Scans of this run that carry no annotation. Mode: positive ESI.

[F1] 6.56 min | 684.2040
  57.0333: 3
  71.0865: 3
  73.0464: 5
  207.0311: 6
  221.0848: 13
  281.0521: 13
  295.1040: 7
  341.0185: 25
  355.0706: 49
  355.1668: 2
  356.0692: 5
  371.1025: 5
  400.9847: 2
  429.0894: 100
  430.0862: 4
  445.1157: 3
  651.1445: 2
  684.2040: 31

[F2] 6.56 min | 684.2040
  45.0147: 6
  73.0461: 100
  73.0893: 3
  147.0651: 38
  190.9990: 4
  207.0313: 41
  221.0846: 46
  222.0798: 2
  265.0233: 5
  266.9998: 26
  281.0511: 23
  324.9851: 13
  325.0757: 2
  326.9684: 3
  341.0185: 99
  341.1067: 2
  341.2104: 3
  342.0225: 8
  355.0401: 3
  355.0699: 17
  356.0675: 3
  400.9848: 19
  429.0861: 5
  430.0920: 3

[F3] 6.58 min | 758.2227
  73.0454: 8
  221.0850: 24
  228.2192: 3
  281.0520: 92
  282.0493: 3
  294.2014: 6
  295.1047: 15
  341.0176: 25
  341.0623: 2
  341.9239: 3
  342.0196: 3
  355.0685: 21
  369.1230: 2
  413.0531: 4
  415.0280: 4
  415.7198: 5
  429.0886: 100
  429.1945: 3
  429.4079: 4
  430.0856: 6
  479.7835: 3
  503.1077: 83
  503.1929: 3
  503.2281: 2
  503.3589: 2
  503.7837: 3
  504.1022: 4
  504.8573: 3
  564.3480: 3
  690.1664: 4
  753.7557: 6
  758.2231: 65

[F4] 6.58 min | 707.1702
  40.9604: 3
  284.0469: 3
  338.0503: 1
  427.2252: 2
  577.5185: 4
  595.4709: 10
  595.5358: 1
  622.3074: 2
  647.2202: 1
  702.6965: 2
  702.9352: 1
  703.7047: 1
  704.0985: 1
  707.1687: 100

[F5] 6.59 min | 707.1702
  47.9980: 1
  69.0680: 3
  133.1046: 3
  134.9833: 35
  135.0442: 3
  151.1470: 1
  282.0503: 11
  344.0143: 17
  344.0633: 2
  344.0998: 1
  345.0265: 2
  356.0647: 8
  409.0035: 1
  426.9972: 2
  581.2545: 5
  608.0223: 3
  619.2720: 9
  703.7967: 3
  703.8968: 2
  707.1696: 100

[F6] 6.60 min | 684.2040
  45.0145: 9
  73.0465: 100
  73.0789: 4
  147.0642: 42
  207.0310: 34
  208.0342: 4
  221.0839: 45
  223.0603: 4
  225.0422: 5
  265.0182: 3
  266.9635: 3
  266.9992: 34
  267.9986: 2
  281.0511: 26
  282.0497: 5
  295.1028: 3
  324.9870: 12
  326.9670: 5
  341.0182: 89
  341.1346: 3
  342.0208: 4
  355.0714: 10
  400.9868: 10
  401.9842: 3
  429.0919: 5
  489.0536: 3

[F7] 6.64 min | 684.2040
  45.0148: 2
  73.0466: 100
  73.0881: 3
  74.0509: 4
  147.0654: 52
  149.0430: 3
  207.0317: 31
  221.0836: 40
  222.0844: 2
  223.0646: 4
  266.9993: 36
  268.0007: 3
  268.9790: 2
  281.0516: 21
  282.0463: 3
  324.9884: 6
  341.0180: 81
  341.0838: 4
  355.0716: 11
  384.9547: 3
  400.9860: 8
  415.0322: 2
  429.0952: 2

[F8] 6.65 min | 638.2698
  73.0463: 100
  73.0880: 4
  74.0458: 7
  101.0780: 3
  147.0652: 4
  179.0006: 12
  186.2234: 3
  192.9806: 5
  193.0163: 65
  194.0138: 5
  207.0319: 16
  209.0089: 3
  223.0637: 26
  224.0651: 2
  235.0643: 2
  251.0928: 4
  253.0205: 27
  266.9985: 40
  267.0349: 9
  281.0515: 36
  307.1588: 18
  308.1636: 4
  327.0419: 8
  341.0197: 3
  341.0536: 5
  355.0688: 15
  397.1156: 6

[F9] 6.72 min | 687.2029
  207.0353: 12
  208.0316: 42
  221.0847: 41
  222.0854: 21
  223.0845: 19
  281.0493: 14
  295.0992: 5
  297.1049: 25
  316.0370: 4
  319.2604: 5
  341.0174: 12
  342.0193: 59
  342.0714: 4
  343.0171: 26
  343.7475: 6
  344.0210: 34
  355.0735: 19
  356.0697: 42
  357.0731: 10
  358.0650: 16
  372.0998: 8
  402.9886: 6
  429.0916: 41
  430.0922: 50
  431.0867: 57
  431.4788: 5
  432.0858: 84
  432.4815: 5
  432.8028: 5
  432.8625: 6
  478.0005: 14
  492.0559: 8
  575.5023: 35
  654.1296: 4
  670.1593: 6
  687.2053: 100

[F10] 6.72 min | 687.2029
  73.0461: 100
  73.0904: 4
  74.0421: 10
  75.0440: 6
  81.0690: 11
  147.0662: 60
  147.1145: 3
  208.0327: 5
  209.0296: 13
  210.0291: 17
  222.0825: 7
  223.0805: 10
  223.1194: 2
  224.0787: 5
  225.0563: 10
  267.9974: 4
  268.9984: 8
  269.0211: 3
  269.9924: 5
  282.0500: 18
  283.0445: 9
  324.9899: 7
  325.9844: 7
  326.9413: 4
  328.9795: 3
  341.0187: 19
  342.0177: 15
  342.2486: 2
  343.0185: 19
  344.0133: 16
  356.0682: 12
  403.9809: 2
  409.6815: 3
  430.0945: 2
  432.0857: 10
  538.2102: 10

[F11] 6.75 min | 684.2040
  207.0327: 1
  221.0838: 2
  281.0502: 3
  295.0997: 1
  341.0183: 5
  342.0207: 1
  355.0692: 5
  356.0700: 1
  371.1029: 1
  429.0889: 16
  430.0880: 2
  445.1160: 1
  684.2042: 100

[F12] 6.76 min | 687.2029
  73.0438: 12
  74.0456: 7
  221.0818: 23
  222.0830: 13
  223.0814: 28
  298.0994: 12
  342.9922: 8
  343.0132: 23
  344.0181: 19
  347.8097: 4
  355.0705: 15
  356.0691: 26
  356.3505: 5
  357.0669: 28
  357.6870: 3
  357.8952: 3
  358.0670: 49
  372.1037: 17
  429.0883: 23
  430.0892: 45
  430.1446: 3
  431.0890: 98
  431.6798: 8
  432.0872: 100
  432.1571: 7
  432.6887: 8
  432.9511: 4
  433.0818: 5
  433.9902: 3
  491.2352: 7
  492.0471: 6
  566.0836: 11
  575.5039: 15
  619.1096: 16
  654.9856: 5
  687.2032: 42

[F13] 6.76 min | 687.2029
  47.0108: 8
  73.0464: 100
  73.0875: 4
  74.0452: 16
  89.0585: 11
  147.0649: 46
  148.0651: 24
  149.0610: 31
  207.0333: 18
  208.0296: 11
  209.0282: 18
  221.0854: 33
  221.1275: 4
  222.0843: 34
  223.0837: 34
  223.1111: 6
  224.0804: 14
  265.0131: 3
  266.9957: 20
  267.3051: 9
  269.0057: 11
  269.7645: 5
  269.9945: 12
  324.9807: 7
  341.0180: 25
  341.1188: 7
  342.0180: 28
  342.8313: 5
  343.0192: 14
  343.2809: 5
  344.0209: 33
  355.0609: 20
  356.0688: 12
  403.9829: 18
  417.0401: 12
  432.0841: 15

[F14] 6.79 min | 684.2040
  45.0156: 7
  73.0468: 97
  73.0890: 3
  74.0465: 3
  147.0651: 34
  147.8896: 2
  205.0531: 2
  207.0318: 36
  221.0840: 47
  223.0614: 6
  248.9897: 3
  250.9663: 2
  265.0216: 3
  266.9999: 49
  281.0515: 32
  324.9902: 11
  325.9831: 2
  326.9685: 5
  341.0181: 100
  341.0905: 4
  341.1541: 2
  342.0157: 11
  355.0679: 30
  400.9849: 12

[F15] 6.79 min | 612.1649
  73.0461: 10
  207.0304: 10
  223.0645: 33
  249.2130: 6
  281.0508: 73
  282.1412: 2
  283.2623: 3
  297.0832: 42
  303.7009: 3
  341.0229: 4
  355.0697: 100
  355.1422: 4
  355.1693: 5
  355.8975: 2
  356.0692: 9
  371.0989: 9
  401.9858: 10
  402.0223: 2

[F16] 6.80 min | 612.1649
  73.0467: 55
  147.0653: 20
  191.0012: 4
  205.9794: 2
  207.0324: 38
  223.0642: 30
  248.9841: 8
  265.7578: 3
  266.9982: 25
  279.7321: 2
  281.0512: 100
  281.1434: 2
  290.3508: 2
  355.0703: 20

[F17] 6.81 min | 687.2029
  148.0633: 11
  221.0839: 45
  223.0828: 29
  267.2343: 5
  268.9886: 13
  281.0472: 25
  296.1086: 9
  297.0963: 10
  341.0168: 16
  342.0231: 16
  343.0182: 14
  344.0176: 22
  344.1316: 4
  356.0724: 25
  357.0678: 20
  357.2329: 12
  358.0668: 27
  359.0685: 18
  429.0883: 68
  429.1292: 6
  430.0845: 19
  430.9619: 5
  431.0854: 100
  431.2633: 3
  431.8948: 9
  432.0905: 39
  432.4039: 5
  448.1130: 7
  565.0696: 19
  566.0771: 6
  575.5049: 33
  575.5814: 3
  579.1254: 6
  602.4868: 6
  670.1694: 15
  687.2029: 84

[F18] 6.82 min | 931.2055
  101.0692: 13
  101.1215: 1
  209.0270: 2
  269.9955: 13
  270.0573: 1
  283.0461: 8
  283.1054: 1
  339.0719: 1
  356.0687: 6
  357.0671: 5
  358.0680: 5
  359.0674: 1
  373.0915: 7
  432.0823: 11
  432.1376: 1
  432.1608: 1
  449.1182: 2
  584.2686: 3
  850.7650: 6
  850.8033: 2
  925.1761: 1
  925.2708: 1
  925.4023: 2
  925.4924: 1
  929.6171: 2
  931.2078: 100

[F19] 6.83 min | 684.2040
  73.0459: 6
  74.0493: 2
  104.0693: 4
  147.0664: 2
  207.0332: 3
  221.0837: 25
  281.0525: 17
  295.1048: 14
  341.0189: 34
  355.0698: 33
  400.9849: 7
  429.0898: 100
  430.0901: 10
  445.1192: 3
  474.9980: 3
  489.0475: 4
  490.0504: 4
  563.0767: 2
  684.2023: 33

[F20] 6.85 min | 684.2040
  73.0462: 51
  74.0488: 3
  147.0654: 37
  191.0005: 5
  207.0316: 26
  219.2614: 2
  221.0832: 25
  223.0625: 5
  265.0174: 2
  266.9998: 36
  267.9995: 3
  281.0516: 14
  282.0545: 4
  324.9872: 12
  341.0180: 100
  341.0942: 3
  342.0169: 4
  355.0708: 15
  400.9865: 8

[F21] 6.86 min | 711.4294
  42.0331: 2
  60.0438: 5
  101.0706: 100
  101.1205: 3
  102.0910: 11
  186.2228: 2
  611.3624: 2
  711.4287: 11

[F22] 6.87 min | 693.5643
  343.0235: 2
  387.1139: 11
  387.1702: 1
  387.2039: 1
  443.1706: 4
  499.2484: 3
  543.1986: 7
  693.5641: 100

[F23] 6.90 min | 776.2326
  73.0461: 29
  88.0728: 3
  147.0643: 10
  223.0622: 30
  223.2551: 4
  267.0007: 9
  281.0503: 36
  295.1028: 4
  297.0811: 22
  315.0915: 8
  341.0169: 39
  355.0689: 67
  356.3477: 3
  369.1158: 5
  371.1017: 100
  371.1763: 3
  371.2778: 8
  372.1026: 26
  372.3289: 3
  415.0395: 8
  429.0892: 32
  429.3490: 5
  445.1210: 37
  445.4452: 2
  446.1163: 11
  467.3688: 7
  503.1079: 58
  503.6670: 3
  519.1403: 7
  529.3937: 6
  724.9751: 4
  725.1873: 3
  776.2234: 5

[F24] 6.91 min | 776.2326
  60.0437: 12
  73.0464: 58
  73.0927: 2
  147.0638: 25
  149.0440: 8
  207.0309: 18
  223.0619: 39
  248.9885: 7
  265.0192: 6
  266.9986: 61
  281.0503: 44
  282.0498: 10
  324.9883: 4
  326.9662: 2
  341.0192: 73
  341.0872: 3
  343.0237: 2
  353.8856: 3
  355.0705: 100
  355.1463: 3
  355.7555: 3
  355.9099: 3
  371.1010: 8
  429.0851: 6
  534.9644: 3

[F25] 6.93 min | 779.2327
  149.0434: 7
  223.0598: 3
  224.0717: 6
  225.0611: 8
  297.0787: 15
  298.0785: 4
  299.0833: 5
  344.0104: 6
  355.0724: 11
  357.0659: 10
  358.0752: 3
  372.0955: 7
  372.2555: 3
  372.2810: 4
  373.1006: 5
  373.3479: 6
  374.0988: 7
  389.1058: 13
  390.2221: 3
  392.1092: 6
  432.0920: 7
  445.1156: 5
  446.1297: 6
  447.1136: 13
  447.7734: 2
  448.1235: 7
  465.1307: 4
  504.0990: 10
  505.1065: 10
  506.1078: 7
  520.1341: 4
  521.1418: 4
  744.1911: 15
  773.9722: 4
  774.5408: 3
  779.2349: 100

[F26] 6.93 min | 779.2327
  73.0471: 34
  147.0632: 22
  208.0301: 15
  223.0631: 83
  225.0608: 33
  226.0580: 21
  281.0517: 44
  282.0468: 51
  283.0433: 61
  284.0468: 63
  284.0805: 12
  298.0836: 61
  300.0750: 52
  341.0194: 60
  342.0149: 77
  344.0132: 11
  355.0718: 47
  356.0673: 29
  357.0678: 67
  358.0688: 70
  370.7234: 12
  371.0992: 65
  372.1018: 51
  373.0965: 27
  374.1023: 89
  374.3662: 16
  429.0795: 28
  431.0848: 56
  445.1150: 20
  445.6782: 14
  446.1232: 100
  447.4741: 12
  448.1262: 64
  505.1029: 21
  506.1115: 26
  694.5627: 18

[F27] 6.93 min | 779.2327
  45.0146: 32
  73.0460: 100
  75.0437: 29
  207.0318: 15
  221.0870: 9
  266.9981: 42
  267.2908: 4
  267.8922: 8
  267.9979: 12
  268.9963: 11
  281.0506: 57
  281.1030: 4
  282.0482: 5
  282.9487: 9
  283.0472: 12
  283.2603: 19
  284.0513: 48
  311.2936: 9
  327.9659: 15
  328.9625: 13
  339.0302: 20
  341.0169: 26
  341.7257: 4
  342.0202: 23
  342.7737: 8
  343.0150: 30
  344.0232: 14
  355.0664: 37
  356.0718: 64
  357.0694: 47
  358.0697: 29
  416.0361: 9
  418.0238: 25
  432.0941: 5
  571.0376: 10
  675.0272: 6

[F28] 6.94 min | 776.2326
  73.0467: 60
  88.0760: 2
  147.0640: 5
  207.0327: 7
  223.0632: 26
  224.0650: 5
  266.9993: 42
  268.0032: 6
  279.7744: 3
  281.0517: 58
  282.0505: 6
  297.0762: 5
  324.9868: 5
  326.9665: 5
  341.0178: 47
  342.0171: 6
  355.0710: 100
  356.0724: 9
  371.1070: 5
  415.0344: 3
  429.0891: 8
  476.0018: 4

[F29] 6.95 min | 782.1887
  60.0436: 12
  60.0720: 1
  60.0843: 1
  101.0686: 8
  101.0982: 1
  102.0908: 5
  363.3028: 1
  374.0891: 6
  375.0962: 3
  376.1333: 1
  433.0844: 2
  448.1186: 2
  503.1060: 9
  504.7692: 1
  529.9586: 2
  777.6036: 2
  777.8546: 3
  778.0276: 1
  782.1928: 100

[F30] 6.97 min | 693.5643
  112.9183: 1
  112.9297: 1
  180.1524: 2
  186.2216: 10
  499.0867: 2
  516.3090: 2
  693.5618: 100

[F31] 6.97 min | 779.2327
  61.9635: 1
  223.0689: 15
  223.0846: 7
  282.0714: 1
  283.0533: 9
  355.0640: 43
  356.0792: 5
  373.0956: 7
  374.1038: 32
  390.7275: 4
  391.7738: 17
  431.0843: 3
  432.0894: 11
  447.1302: 6
  448.1196: 66
  448.2196: 3
  448.2635: 3
  450.0138: 6
  505.2970: 4
  506.1046: 28
  506.7826: 29
  521.1309: 6
  576.5037: 6
  588.7784: 5
  744.1949: 53
  758.4568: 48
  779.2254: 100

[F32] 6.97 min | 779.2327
  73.0475: 73
  73.0771: 9
  73.0873: 5
  208.0298: 41
  208.1086: 2
  281.0511: 68
  281.1436: 4
  282.8554: 10
  283.0116: 48
  283.0513: 26
  283.2641: 100
  283.3260: 8
  342.0192: 36
  343.0190: 25
  344.0126: 17
  356.0698: 44
  356.1705: 19
  356.1865: 6
  356.3542: 5
  358.0663: 25
  374.0986: 43
  374.1982: 4
  418.3661: 26
  418.4360: 2
  694.5848: 5
  736.3885: 4

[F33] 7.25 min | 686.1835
  44.0473: 5
  207.0300: 16
  223.0653: 32
  281.0507: 26
  281.0861: 3
  282.0540: 6
  282.2393: 3
  283.0458: 10
  297.0799: 18
  342.0141: 11
  355.0699: 100
  355.1589: 3
  356.0714: 6
  356.0913: 3
  356.2999: 2
  371.1017: 63
  371.1800: 3
  371.2228: 2
  429.0913: 18
  429.2566: 2
  430.0929: 3
  431.0842: 3
  445.1084: 2
  686.1799: 12

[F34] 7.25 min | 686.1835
  55.0524: 11
  73.0461: 100
  73.0883: 2
  147.0648: 10
  207.0322: 68
  207.1069: 2
  223.0644: 26
  266.9992: 54
  267.0763: 3
  268.9943: 5
  281.0514: 79
  281.1169: 3
  282.0479: 4
  340.0135: 6
  341.0164: 16
  342.0143: 8
  355.0695: 37
  356.0725: 6
  356.1380: 5
  358.0720: 3
  371.1030: 6
  388.4105: 4
  429.0919: 2

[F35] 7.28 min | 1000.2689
  73.0464: 17
  73.0640: 2
  111.0452: 23
  147.0637: 12
  223.0632: 10
  281.0498: 47
  341.0174: 41
  342.0186: 8
  352.9377: 8
  355.0694: 100
  355.2851: 2
  355.7150: 3
  356.0707: 29
  356.6621: 6
  371.0982: 17
  371.9218: 2
  429.0862: 32
  429.1275: 4
  431.2202: 2
  431.4557: 3
  445.1079: 4
  445.6723: 3
  536.4371: 2
  597.3322: 10
  612.3107: 8

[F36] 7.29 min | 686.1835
  223.0619: 37
  224.0640: 3
  225.2576: 3
  232.7683: 5
  266.9992: 10
  281.0512: 33
  281.9435: 3
  297.0810: 47
  340.6785: 3
  346.4124: 5
  355.0720: 100
  355.1418: 4
  355.1937: 3
  355.2734: 2
  355.3369: 3
  356.0695: 15
  360.8009: 3
  368.9358: 3
  371.1013: 81
  371.1585: 4
  371.2024: 4
  371.9018: 4
  374.2313: 3
  427.3467: 4
  429.0894: 27
  429.8114: 3
  430.0852: 11
  445.1163: 6
  464.4002: 8
  476.7102: 5
  574.1161: 3
  574.4814: 4
  686.1811: 37

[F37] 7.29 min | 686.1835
  57.0694: 2
  73.0279: 9
  73.0458: 34
  133.0848: 16
  179.0003: 14
  207.0338: 70
  207.0877: 2
  207.2074: 6
  221.0856: 25
  221.1430: 2
  223.0648: 80
  223.1413: 3
  266.9994: 41
  267.1098: 2
  268.9939: 10
  281.0501: 100
  281.1143: 4
  281.1317: 3
  281.8274: 3
  297.0886: 2
  341.0171: 46
  343.0155: 6
  343.3114: 5
  355.0722: 24
  355.3369: 2
  429.0861: 13

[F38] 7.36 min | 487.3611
  487.3546: 100
  487.4287: 2
  487.4897: 4
  487.8103: 4

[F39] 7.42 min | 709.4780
  60.0434: 32
  102.0912: 82
  102.1406: 4
  103.0953: 13
  142.0979: 4
  490.3584: 4
  597.4841: 2
  597.7797: 2
  698.4783: 2
  709.4750: 100

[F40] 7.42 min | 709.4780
  60.0440: 100
  60.0672: 7
  60.0839: 5
  61.0473: 15
  103.0951: 12
  134.9821: 30
  239.2335: 3
  313.2721: 8
  362.6548: 5
  575.5087: 2

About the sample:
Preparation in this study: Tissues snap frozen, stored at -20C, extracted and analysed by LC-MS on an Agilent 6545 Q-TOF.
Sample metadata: run type: standard
Data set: Thapsia Chemical Defense
